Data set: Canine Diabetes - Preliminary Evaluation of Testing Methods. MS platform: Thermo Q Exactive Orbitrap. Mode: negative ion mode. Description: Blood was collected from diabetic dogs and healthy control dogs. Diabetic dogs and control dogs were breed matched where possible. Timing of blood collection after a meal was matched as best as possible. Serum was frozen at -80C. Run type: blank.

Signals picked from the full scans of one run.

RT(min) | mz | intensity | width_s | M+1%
8.72 | 164.9272 | 5.2e5 | 301 | -
8.72 | 182.9884 | 2.2e5 | 26 | -
8.75 | 171.0662 | 5.4e5 | 7 | 8
8.88 | 261.1341 | 1.7e5 | 2 | 16
9.01 | 242.9432 | 4.4e5 | 319 | -
9.01 | 361.2229 | 4.4e5 | 5 | 18
9.22 | 158.9785 | 1.9e5 | 314 | -
9.22 | 174.9559 | 4.2e6 | 320 | 4
9.22 | 187.0974 | 4.2e6 | 2 | 10
9.22 | 209.0793 | 4.1e5 | 3 | 10
9.23 | 166.9242 | 1.7e5 | 297 | -
9.48 | 343.2122 | 1.7e5 | 5 | 20
9.69 | 159.1026 | 1.6e5 | 3 | 8
9.79 | 104.9536 | 1.7e5 | 383 | -
9.85 | 201.1131 | 6.1e5 | 2 | 11
10.03 | 173.1182 | 3.2e5 | 3 | 9
10.06 | 347.2436 | 1.7e5 | 2 | 19
10.30 | 196.0249 | 2.2e6 | 8 | 9
10.41 | 138.0196 | 1.7e5 | 15 | 6
10.43 | 111.0087 | 1.6e5 | 1 | -
10.43 | 125.0244 | 1.5e5 | 1 | -
10.43 | 123.0088 | 1.5e5 | 1 | -
10.44 | 215.1286 | 3.5e5 | 2 | 12
10.47 | 439.2466 | 1.7e5 | 2 | 23
10.47 | 449.2755 | 4.6e5 | 2 | 25
10.55 | 242.1760 | 8.1e5 | 2 | 14
10.55 | 181.0869 | 4.6e5 | 3 | 10
10.55 | 168.0301 | 6.0e5 | 7 | 7
10.59 | 449.2756 | 4.6e5 | 2 | 25
10.59 | 439.2467 | 1.7e5 | 2 | 24
10.62 | 225.1495 | 7.1e5 | 2 | 15
10.95 | 329.2331 | 4.4e6 | 2 | 20
10.95 | 397.2204 | 3.1e5 | 2 | 23
10.95 | 365.2096 | 1.6e5 | 2 | 17
10.95 | 248.9602 | 1.5e5 | 297 | -
10.99 | 229.1443 | 1.9e5 | 2 | 13
11.06 | 449.2755 | 2.8e5 | 4 | 25
11.07 | 329.2330 | 4.3e6 | 2 | 20
11.07 | 397.2204 | 3.0e5 | 2 | 23
11.07 | 365.2096 | 1.6e5 | 2 | 20
11.08 | 91.0032 | 1.2e7 | 1009 | 2
11.08 | 92.0249 | 2.1e5 | 100 | -
11.09 | 112.9856 | 5.8e6 | 638 | 2
11.21 | 169.0870 | 1.3e6 | 3 | 10
11.25 | 213.0152 | 6.1e5 | 7 | 8
11.27 | 106.0409 | 2.8e5 | 1 | 6
11.28 | 227.1288 | 2.6e5 | 2 | 13
11.50 | 243.1599 | 2.5e5 | 2 | 14
11.57 | 106.0409 | 3.3e5 | 2 | 6
11.65 | 329.2331 | 3.1e6 | 4 | 20
11.65 | 397.2204 | 2.4e5 | 4 | 22
11.70 | 106.0409 | 4.0e5 | 3 | 6
11.82 | 106.0409 | 5.0e5 | 1 | 6
11.86 | 106.0409 | 7.5e5 | 2 | 7
12.01 | 309.1706 | 2.9e5 | 2 | 18
12.03 | 106.0409 | 9.6e5 | 1 | 6
12.09 | 129.9757 | 2.5e5 | 153 | -
12.10 | 146.9659 | 2.2e5 | 68 | -
12.11 | 293.1757 | 4.4e6 | 2 | 18
12.11 | 361.1629 | 3.0e5 | 2 | 21
12.12 | 119.9470 | 1.8e5 | 271 | -
12.16 | 106.0409 | 9.8e5 | 1 | -
12.17 | 309.1705 | 7.0e5 | 2 | 18
12.19 | 207.1388 | 2.4e5 | 3 | 16
12.20 | 106.0409 | 1.3e6 | 2 | 6
12.33 | 435.2961 | 1.9e5 | 2 | 28
12.36 | 190.9283 | 7.8e5 | 430 | -
12.36 | 146.9386 | 5.4e5 | 425 | -
12.36 | 102.9566 | 5.0e5 | 404 | -
12.42 | 309.1705 | 1.8e5 | 5 | 18
12.48 | 88.9877 | 1.5e5 | 3 | -
12.51 | 309.1705 | 2.6e5 | 2 | 19
12.57 | 191.1076 | 4.0e5 | 3 | 14
12.60 | 239.1287 | 6.4e5 | 2 | 15
12.61 | 140.9861 | 1.7e5 | 471 | -
12.67 | 311.1861 | 6.4e5 | 2 | 20
12.69 | 315.2537 | 2.7e5 | 2 | 20
12.72 | 412.9661 | 3.4e5 | 7 | -
12.73 | 368.9761 | 1.5e5 | 7 | 10
12.76 | 293.1756 | 7.5e6 | 2 | 18
12.76 | 361.1629 | 4.7e5 | 2 | 21
12.77 | 315.2537 | 7.2e5 | 2 | 21
12.79 | 313.0782 | 2.3e5 | 3 | 27
12.95 | 315.2537 | 3.4e6 | 2 | 20
12.95 | 383.2412 | 2.1e5 | 2 | 21
12.96 | 165.8944 | 1.9e5 | 83 | -
12.97 | 119.9075 | 3.7e5 | 88 | -
12.99 | 295.1547 | 1.9e5 | 2 | 15
13.04 | 163.8973 | 5.4e5 | 84 | -
13.10 | 129.9363 | 3.9e5 | 144 | -
13.10 | 173.9260 | 5.6e5 | 147 | -
13.13 | 265.1476 | 2.6e5 | 9 | -
13.13 | 293.1757 | 5.9e5 | 2 | 20
13.17 | 224.0927 | 1.8e5 | 2 | 11
13.23 | 277.1806 | 1.7e5 | 2 | 18
13.31 | 194.0820 | 1.8e6 | 2 | 10
13.51 | 189.9314 | 1.7e5 | 185 | -
13.54 | 277.1442 | 9.6e5 | 2 | 18
13.63 | 87.0083 | 1.5e5 | 73 | -
13.70 | 153.8685 | 1.5e5 | 119 | -
13.74 | 100.9606 | 1.6e5 | 144 | -
13.78 | 311.1684 | 2.1e5 | 28 | -
13.85 | 99.9254 | 2.7e5 | 79 | -
13.88 | 231.9314 | 3.7e5 | 197 | -
13.89 | 165.0407 | 4.1e5 | 3 | -
13.90 | 100.9606 | 1.6e5 | 2 | -
13.97 | 221.1545 | 7.5e5 | 2 | 16
14.01 | 99.9254 | 2.6e5 | 6 | -
14.03 | 115.9208 | 9.0e5 | 255 | -
14.07 | 92.0066 | 2.5e5 | 183 | -
14.08 | 88.9876 | 3.5e5 | 1 | -
14.08 | 88.0035 | 2.0e5 | 1 | -
14.16 | 98.9389 | 1.5e5 | 50 | -
14.18 | 99.9254 | 2.7e5 | 17 | -
14.20 | 233.1545 | 6.9e5 | 2 | 16
14.25 | 299.2589 | 1.7e5 | 2 | 21
14.32 | 239.0673 | 7.2e5 | 2 | 12
14.32 | 99.9254 | 2.6e5 | 2 | -
14.34 | 299.2589 | 1.6e5 | 2 | 21
14.35 | 325.1840 | 1.6e5 | 33 | -
14.38 | 88.9876 | 2.1e5 | 2 | -
14.38 | 90.0093 | 1.9e5 | 7 | -
14.40 | 85.0038 | 4.7e5 | 232 | -
14.41 | 99.9254 | 2.6e5 | 20 | -
14.44 | 299.2588 | 6.3e5 | 2 | 18
14.55 | 827.5638 | 7.5e5 | 101 | -
14.56 | 90.0093 | 1.6e5 | 7 | -
14.58 | 299.2589 | 4.9e5 | 2 | 24
14.62 | 803.5637 | 2.0e5 | 118 | -
14.62 | 826.5605 | 1.4e6 | 105 | -
14.64 | 141.0306 | 1.8e5 | 1 | -
14.64 | 152.0464 | 1.5e5 | 1 | -
14.66 | 898.4917 | 1.7e5 | 84 | -
14.67 | 99.9254 | 2.3e5 | 2 | -
14.69 | 90.0093 | 2.4e5 | 2 | -
14.71 | 90.0093 | 1.9e5 | 3 | -
14.80 | 853.5794 | 3.1e5 | 174 | -
14.80 | 99.9254 | 2.5e5 | 7 | -
14.81 | 239.0594 | 4.6e5 | 3 | -
14.84 | 90.0094 | 2.1e5 | 7 | -
14.84 | 99.9254 | 2.4e5 | 2 | -
14.89 | 852.5759 | 6.2e5 | 173 | -
15.04 | 99.9254 | 2.5e5 | 11 | -
15.08 | 99.9254 | 2.6e5 | 4 | -
15.11 | 125.0357 | 2.8e5 | 2 | -
15.11 | 140.0466 | 2.4e5 | 1 | -
15.11 | 164.0465 | 1.8e5 | 5 | -
15.11 | 152.0464 | 1.6e5 | 2 | -
15.11 | 121.0406 | 1.5e5 | 5 | -
15.11 | 127.0513 | 1.5e5 | 5 | -
15.13 | 90.0094 | 3.7e5 | 18 | -
15.16 | 99.9254 | 2.4e5 | 9 | -
15.17 | 136.0515 | 4.6e5 | 120 | -
15.17 | 95.0248 | 1.8e5 | 17 | -
15.17 | 91.0297 | 1.8e5 | 58 | -
15.24 | 250.1446 | 8.3e5 | 2 | 16
15.31 | 99.9254 | 2.5e5 | 2 | -
15.35 | 99.9254 | 2.5e5 | 4 | -
15.42 | 216.8535 | 7.4e5 | 180 | -
15.42 | 99.9254 | 2.5e5 | 5 | -
15.43 | 90.0094 | 3.3e5 | 8 | -
15.47 | 90.0093 | 4.2e5 | 20 | -
15.47 | 95.0248 | 1.5e5 | 15 | -
15.49 | 134.0360 | 3.8e5 | 109 | -
15.51 | 99.9253 | 2.4e5 | 1 | -
15.53 | 95.0248 | 1.6e5 | 12 | -
15.53 | 217.8537 | 1.8e5 | 168 | -
15.57 | 99.9254 | 2.4e5 | 2 | -
15.64 | 130.0410 | 7.6e5 | 75 | -
15.66 | 313.0782 | 2.1e5 | 4 | -
15.67 | 239.0594 | 4.5e5 | 4 | -
15.67 | 99.9254 | 2.5e5 | 7 | -
15.72 | 99.9253 | 2.6e5 | 1 | -
15.72 | 118.9267 | 1.0e6 | 196 | -
15.73 | 99.9253 | 2.4e5 | 2 | -
15.76 | 205.9661 | 3.1e5 | 85 | -
15.80 | 136.8913 | 7.5e5 | 174 | -
15.80 | 135.8947 | 2.8e5 | 87 | -
15.84 | 120.0566 | 5.1e5 | 76 | -
15.91 | 99.9254 | 2.5e5 | 5 | -
15.95 | 90.0093 | 5.4e5 | 10 | -
15.95 | 95.0247 | 1.9e5 | 9 | -
15.95 | 99.9253 | 2.6e5 | 6 | -
15.98 | 123.9020 | 2.4e5 | 103 | -
16.05 | 131.0363 | 9.4e5 | 76 | -
16.06 | 99.9253 | 2.4e5 | 2 | -
16.08 | 95.0248 | 1.9e5 | 7 | -
16.21 | 95.0247 | 1.6e5 | 5 | -
16.22 | 99.9254 | 2.4e5 | 5 | -
16.24 | 99.9254 | 2.3e5 | 5 | -
16.26 | 91.0297 | 2.2e5 | 59 | -
16.28 | 109.0406 | 1.0e6 | 108 | 6
16.28 | 124.0516 | 6.5e5 | 117 | 6
16.28 | 110.0359 | 6.4e5 | 105 | 5
16.28 | 163.0625 | 6.1e5 | 93 | -
16.28 | 121.0519 | 5.5e5 | 50 | -
16.28 | 133.0519 | 4.7e5 | 105 | -
16.28 | 148.0516 | 3.8e5 | 43 | 9
16.28 | 123.0564 | 2.4e5 | 92 | -
16.28 | 150.0671 | 2.0e5 | 37 | -
